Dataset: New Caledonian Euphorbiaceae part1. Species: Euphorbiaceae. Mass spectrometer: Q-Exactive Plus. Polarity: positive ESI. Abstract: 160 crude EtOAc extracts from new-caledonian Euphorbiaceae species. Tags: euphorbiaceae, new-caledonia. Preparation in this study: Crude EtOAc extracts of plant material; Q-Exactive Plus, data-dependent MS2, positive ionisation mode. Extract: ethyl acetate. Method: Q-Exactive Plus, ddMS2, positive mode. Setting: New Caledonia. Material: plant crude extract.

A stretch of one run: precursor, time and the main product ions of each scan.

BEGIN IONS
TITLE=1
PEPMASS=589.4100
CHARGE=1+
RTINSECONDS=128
63.903 2
63.907 1
589.412 100
END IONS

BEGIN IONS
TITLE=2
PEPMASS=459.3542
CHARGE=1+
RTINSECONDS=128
64.041 18
114.091 100
115.095 7
209.164 4
227.175 8
228.159 33
229.164 4
245.186 12
341.243 19
358.268 5
END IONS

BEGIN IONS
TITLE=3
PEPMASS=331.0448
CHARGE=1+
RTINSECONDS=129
271.024 13
299.018 100
300.022 13
316.021 50
317.025 5
331.045 58
END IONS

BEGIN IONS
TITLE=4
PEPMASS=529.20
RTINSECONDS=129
69.070 5
96.081 15
114.091 100
115.095 5
131.118 5
209.165 6
227.175 13
294.709 8
351.250 11
351.752 7
359.764 4
407.793 9
520.383 4
529.202 30
END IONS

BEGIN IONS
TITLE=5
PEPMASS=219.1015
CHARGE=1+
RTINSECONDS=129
129.070 16
131.086 30
132.089 6
141.070 20
157.065 21
158.072 9
159.080 30
160.084 7
169.065 15
170.071 7
171.080 4
174.067 53
175.074 20
186.067 14
187.072 4
189.091 100
190.094 27
191.108 6
201.091 40
202.094 12
203.107 7
219.101 39
END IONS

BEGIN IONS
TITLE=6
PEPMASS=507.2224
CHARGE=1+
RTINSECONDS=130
63.901 24
85.029 12
137.059 8
159.080 6
189.091 19
201.091 8
219.101 100
220.105 8
279.102 6
405.960 3
406.968 6
END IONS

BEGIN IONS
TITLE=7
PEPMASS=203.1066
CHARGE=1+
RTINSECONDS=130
84.960 7
105.070 2
128.062 8
129.070 2
137.060 3
143.049 4
143.085 36
144.089 3
153.070 3
157.101 3
160.052 3
161.060 7
162.067 14
171.080 54
172.084 6
174.067 16
175.075 36
175.112 3
176.079 4
180.984 2
188.083 15
203.107 100
END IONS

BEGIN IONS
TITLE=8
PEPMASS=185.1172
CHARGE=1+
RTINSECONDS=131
55.055 15
57.034 13
67.055 17
69.070 20
71.050 100
79.055 41
81.070 47
83.086 13
85.029 17
93.070 72
95.086 26
97.065 14
107.086 35
121.101 65
125.060 14
125.096 31
131.086 21
139.112 86
149.096 36
153.054 32
154.062 12
185.117 16
END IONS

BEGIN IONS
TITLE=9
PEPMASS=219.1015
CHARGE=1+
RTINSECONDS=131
64.039 8
129.070 12
131.085 26
141.070 15
157.065 17
158.072 7
159.080 27
161.095 3
169.065 15
170.072 5
174.067 46
175.075 12
186.067 12
189.091 100
190.094 9
191.106 6
201.091 39
202.094 5
219.101 41
END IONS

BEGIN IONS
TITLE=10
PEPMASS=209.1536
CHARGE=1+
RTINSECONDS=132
69.034 12
71.050 8
81.034 10
81.070 7
93.070 6
95.050 7
95.086 9
99.044 5
107.086 11
109.065 13
121.101 15
123.081 21
123.117 8
125.060 5
133.101 6
149.096 12
149.132 10
151.112 18
165.127 100
166.131 9
203.938 12
209.153 19
END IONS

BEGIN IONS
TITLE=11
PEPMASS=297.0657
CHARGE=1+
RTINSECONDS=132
55.935 25
71.930 6
72.938 18
90.948 15
113.977 10
115.956 6
129.971 32
131.987 12
133.966 26
151.976 36
153.018 15
155.986 10
167.987 5
173.997 15
182.003 9
198.034 18
200.012 11
256.039 10
257.046 27
274.049 34
275.057 100
288.066 13
END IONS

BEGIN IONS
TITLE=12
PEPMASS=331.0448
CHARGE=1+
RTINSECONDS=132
271.023 16
299.018 100
300.022 14
316.021 55
317.024 7
331.044 58
END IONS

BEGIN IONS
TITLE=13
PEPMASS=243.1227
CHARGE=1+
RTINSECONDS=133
63.907 31
67.055 46
79.055 23
81.034 21
81.070 50
91.055 45
93.070 25
95.049 55
95.086 25
99.044 32
105.070 25
107.049 54
107.086 21
109.101 28
119.086 41
133.101 100
143.085 36
151.112 34
161.096 92
179.106 55
189.091 28
243.122 49
END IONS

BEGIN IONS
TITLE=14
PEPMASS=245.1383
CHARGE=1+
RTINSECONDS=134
55.055 24
57.034 22
67.055 15
69.034 8
69.070 4
79.055 8
81.070 9
83.050 3
83.086 32
93.070 5
97.101 100
98.105 7
107.086 23
109.101 4
125.096 88
126.099 6
135.080 7
143.106 3
153.091 4
171.101 9
189.112 21
245.138 7
END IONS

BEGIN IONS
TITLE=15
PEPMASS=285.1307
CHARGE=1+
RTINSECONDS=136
55.935 5
90.948 5
113.976 6
129.971 6
151.977 7
195.081 11
213.070 8
223.054 13
227.107 19
229.091 19
230.093 9
231.032 10
231.080 40
247.103 13
248.105 7
249.091 43
251.086 16
255.102 6
257.096 76
261.042 5
269.096 24
285.131 100
END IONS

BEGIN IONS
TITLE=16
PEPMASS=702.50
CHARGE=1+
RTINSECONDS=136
701.494 100
702.496 91
END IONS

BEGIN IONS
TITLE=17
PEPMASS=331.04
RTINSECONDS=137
271.023 15
299.018 100
300.022 13
316.021 51
317.025 6
331.044 56
END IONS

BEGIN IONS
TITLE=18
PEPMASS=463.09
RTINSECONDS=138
299.018 35
300.022 5
316.021 11
331.045 100
332.048 14
END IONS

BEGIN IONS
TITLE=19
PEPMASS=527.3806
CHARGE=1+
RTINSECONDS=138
96.081 5
113.108 3
114.092 100
115.095 10
132.102 3
209.165 7
227.175 8
228.159 35
229.163 8
245.186 8
322.248 3
340.259 5
341.242 13
342.247 6
358.270 6
END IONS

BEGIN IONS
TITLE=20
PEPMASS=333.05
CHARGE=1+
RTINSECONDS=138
271.024 3
272.027 16
273.029 4
299.019 10
300.022 100
301.025 32
316.022 3
317.025 54
318.027 17
333.051 19
END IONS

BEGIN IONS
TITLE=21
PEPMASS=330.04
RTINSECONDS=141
271.024 14
299.019 100
316.022 51
END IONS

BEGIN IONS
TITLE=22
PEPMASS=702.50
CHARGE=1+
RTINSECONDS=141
701.495 100
702.498 83
END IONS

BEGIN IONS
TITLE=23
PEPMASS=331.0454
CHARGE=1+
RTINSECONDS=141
63.897 5
271.024 16
299.019 100
300.023 15
316.022 54
317.024 6
331.045 61
END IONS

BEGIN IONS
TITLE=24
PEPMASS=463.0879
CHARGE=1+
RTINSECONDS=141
299.019 32
300.022 5
316.021 11
331.045 100
332.048 14
END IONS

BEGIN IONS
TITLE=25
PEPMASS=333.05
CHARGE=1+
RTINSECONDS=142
271.023 3
272.027 16
273.029 4
299.019 9
300.022 100
301.024 32
316.021 3
317.025 53
318.027 17
333.050 19
END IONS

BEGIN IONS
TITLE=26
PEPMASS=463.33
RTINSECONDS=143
299.019 31
300.022 5
316.022 10
331.045 100
332.048 16
463.326 37
END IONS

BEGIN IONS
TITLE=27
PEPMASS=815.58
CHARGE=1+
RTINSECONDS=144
814.577 99
815.580 100
END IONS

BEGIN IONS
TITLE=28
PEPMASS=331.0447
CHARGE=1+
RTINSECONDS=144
271.025 13
299.020 100
300.024 12
316.023 52
317.027 5
331.046 56
END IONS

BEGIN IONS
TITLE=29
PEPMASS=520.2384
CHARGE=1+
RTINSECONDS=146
57.034 8
71.050 90
72.053 4
75.045 4
83.049 12
85.029 100
107.049 4
111.044 4
114.092 6
129.055 32
147.065 6
154.062 10
163.075 29
195.101 37
196.105 4
END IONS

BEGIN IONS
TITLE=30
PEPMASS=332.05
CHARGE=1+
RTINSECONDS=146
253.013 3
271.023 18
272.027 5
299.018 100
300.022 40
301.025 4
316.021 53
317.024 18
332.048 21
END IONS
